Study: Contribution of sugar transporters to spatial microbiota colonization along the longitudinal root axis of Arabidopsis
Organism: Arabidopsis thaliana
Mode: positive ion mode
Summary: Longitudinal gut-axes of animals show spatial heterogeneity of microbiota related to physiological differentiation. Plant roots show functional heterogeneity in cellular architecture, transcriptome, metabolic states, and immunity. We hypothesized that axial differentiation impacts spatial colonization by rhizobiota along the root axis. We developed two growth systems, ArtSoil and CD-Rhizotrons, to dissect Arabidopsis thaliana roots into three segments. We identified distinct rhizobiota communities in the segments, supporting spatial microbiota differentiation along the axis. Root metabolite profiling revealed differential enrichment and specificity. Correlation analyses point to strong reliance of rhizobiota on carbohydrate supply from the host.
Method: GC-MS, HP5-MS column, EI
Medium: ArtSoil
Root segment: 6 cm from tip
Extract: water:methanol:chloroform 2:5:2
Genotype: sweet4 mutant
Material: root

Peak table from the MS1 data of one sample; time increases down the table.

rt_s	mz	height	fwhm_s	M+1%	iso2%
551	129.0	2.2e3	2	-	-
553	182.9	2.2e3	2	-	-
554	207.0	2.9e3	2	24	-
554	71.1	5.9e3	2	-	-
554	85.1	4.8e3	3	-	-
556	129.0	2.1e3	2	-	-
556	186.0	2.0e3	2	-	-
556	227.1	6.4e3	2	15	10
556	100.0	3.4e3	2	-	-
557	189.0	9.7e3	1	-	-
557	205.0	3.4e3	1	22	-
557	102.0	3.0e3	2	-	-
557	190.0	2.5e3	2	-	-
557	307.0	1.8e3	2	24	-
557	292.1	8.6e3	1	24	19
557	103.0	5.6e3	3	-	-
557	117.0	6.2e3	2	-	-
558	101.0	4.4e3	2	-	-
558	116.0	4.2e3	2	-	-
558	119.0	2.1e3	2	-	-
558	222.0	2.4e3	2	21	-
560	184.0	1.3e4	2	-	-
560	285.1	4.6e3	2	27	10
560	174.0	2.5e3	2	-	-
560	86.0	2.2e3	2	-	-
561	113.0	2.1e3	2	-	-
561	99.0	3.4e3	2	-	-
561	255.1	3.4e3	1	-	-
561	256.0	3.3e3	1	25	-
561	241.0	5.3e3	2	26	13
562	143.0	2.8e3	2	-	-
565	191.0	1.9e3	2	24	-
565	103.0	5.6e3	2	-	-
567	221.0	8.2e3	2	22	14
567	355.0	3.4e3	2	39	-
567	443.1	3.2e3	1	43	26
567	281.0	4.2e3	2	29	22
567	267.0	4.1e3	1	-	-
568	217.0	2.7e3	2	24	19
571	132.1	9.5e3	1	-	-
